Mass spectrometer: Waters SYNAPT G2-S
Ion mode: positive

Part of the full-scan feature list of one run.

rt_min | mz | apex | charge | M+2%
10.94 | 599.504 | 9.1e2 | - | -
10.94 | 205.145 | 2.5e2 | - | -
10.94 | 842.669 | 2.4e2 | - | -
10.94 | 150.066 | 2.1e2 | - | -
10.94 | 269.136 | 2.0e2 | - | -
10.94 | 830.679 | 1.6e2 | - | -
10.99 | 216.128 | 7.2e2 | - | -
10.99 | 150.103 | 5.6e2 | - | -
10.99 | 343.131 | 5.6e2 | - | -
10.99 | 731.577 | 3.3e2 | - | -
11.05 | 441.297 | 2.1e3 | 1 | -
11.05 | 152.118 | 5.5e2 | - | -
11.05 | 150.128 | 4.8e2 | - | -
11.05 | 164.119 | 4.5e2 | - | -
11.05 | 130.066 | 3.5e2 | - | -
11.05 | 179.118 | 3.3e2 | - | -
11.05 | 153.102 | 3.2e2 | - | -
11.05 | 166.109 | 2.8e2 | - | -
11.05 | 161.108 | 2.8e2 | - | -
11.05 | 271.166 | 2.7e2 | - | -
11.05 | 192.176 | 2.2e2 | - | -
11.13 | 311.127 | 1.3e3 | - | -
11.13 | 167.094 | 3.3e2 | - | -
11.13 | 299.110 | 3.2e2 | - | -
11.13 | 191.129 | 3.0e2 | - | -
11.13 | 258.138 | 2.9e2 | - | -
11.13 | 684.209 | 2.6e2 | - | -
11.13 | 191.103 | 2.5e2 | - | -
11.13 | 136.062 | 2.0e2 | - | -
11.13 | 149.072 | 1.9e2 | - | -
11.13 | 303.139 | 1.3e2 | - | -
11.19 | 146.982 | 4.1e2 | - | -
11.19 | 165.103 | 4.0e2 | - | -
11.19 | 231.142 | 2.3e2 | - | -
11.19 | 359.206 | 1.9e2 | - | -
11.19 | 305.209 | 1.7e2 | - | -
11.26 | 215.126 | 3.2e3 | - | -
11.26 | 611.925 | 6.7e2 | - | -
11.26 | 847.764 | 5.1e2 | - | -
11.26 | 177.114 | 3.5e2 | - | -
11.26 | 124.076 | 2.7e2 | - | -
11.26 | 368.423 | 2.4e2 | - | -
11.26 | 323.183 | 2.2e2 | - | -
11.26 | 186.128 | 1.7e2 | - | -
11.26 | 375.250 | 1.7e2 | - | -
11.26 | 422.238 | 1.6e2 | - | -
11.32 | 108.081 | 5.1e2 | - | -
11.32 | 295.150 | 4.0e2 | - | -
11.32 | 229.108 | 3.1e2 | - | -
11.32 | 132.080 | 3.0e2 | - | -
11.32 | 329.156 | 2.8e2 | - | -
11.32 | 826.711 | 2.7e2 | - | -
11.32 | 263.124 | 2.1e2 | - | -
11.32 | 377.207 | 1.8e2 | - | -
11.32 | 332.214 | 1.8e2 | - | -
11.40 | 137.108 | 8.4e2 | - | -
11.40 | 136.112 | 7.4e2 | - | -
11.40 | 327.251 | 4.4e2 | - | -
11.40 | 289.126 | 2.5e2 | - | -
11.40 | 231.083 | 2.0e2 | - | -
11.40 | 171.120 | 1.8e2 | - | -
11.40 | 769.594 | 1.8e2 | - | -
11.46 | 399.251 | 3.9e2 | - | -
11.46 | 177.102 | 2.2e2 | - | -
11.46 | 832.242 | 2.0e2 | - | -
11.46 | 795.723 | 1.9e2 | - | -
11.46 | 337.200 | 1.8e2 | - | -
11.46 | 319.224 | 1.8e2 | - | -
11.46 | 789.632 | 1.7e2 | - | -
11.51 | 825.681 | 7.7e2 | - | -
11.51 | 104.071 | 4.5e2 | - | -
11.51 | 114.092 | 4.4e2 | - | -
11.51 | 317.121 | 4.2e2 | - | -
11.51 | 304.299 | 3.7e2 | - | -
11.51 | 145.106 | 3.6e2 | - | -
11.51 | 172.111 | 2.6e2 | - | -
11.51 | 272.155 | 2.2e2 | - | -
11.51 | 326.378 | 2.0e2 | - | -
11.51 | 168.114 | 1.9e2 | - | -
11.51 | 252.876 | 1.9e2 | - | -
11.51 | 141.102 | 1.8e2 | - | -
11.51 | 305.173 | 1.6e2 | - | -
11.59 | 661.463 | 3.1e3 | - | -
11.59 | 687.476 | 1.2e3 | - | -
11.59 | 600.505 | 6.5e2 | - | -
11.59 | 289.151 | 4.8e2 | - | -
11.59 | 136.022 | 4.4e2 | - | -
11.59 | 273.096 | 4.1e2 | - | -
11.59 | 663.463 | 3.8e2 | - | -
11.59 | 359.203 | 3.1e2 | - | -
11.59 | 232.169 | 3.1e2 | - | -
11.59 | 627.533 | 2.5e2 | - | -
11.59 | 127.086 | 1.8e2 | - | -
11.59 | 327.178 | 1.8e2 | - | -
11.65 | 839.700 | 3.7e2 | - | -
11.65 | 176.119 | 3.5e2 | - | -
11.65 | 841.674 | 3.1e2 | 1 | -
11.65 | 295.187 | 2.5e2 | - | -
11.65 | 207.097 | 2.3e2 | - | -
11.65 | 603.522 | 2.2e2 | - | -
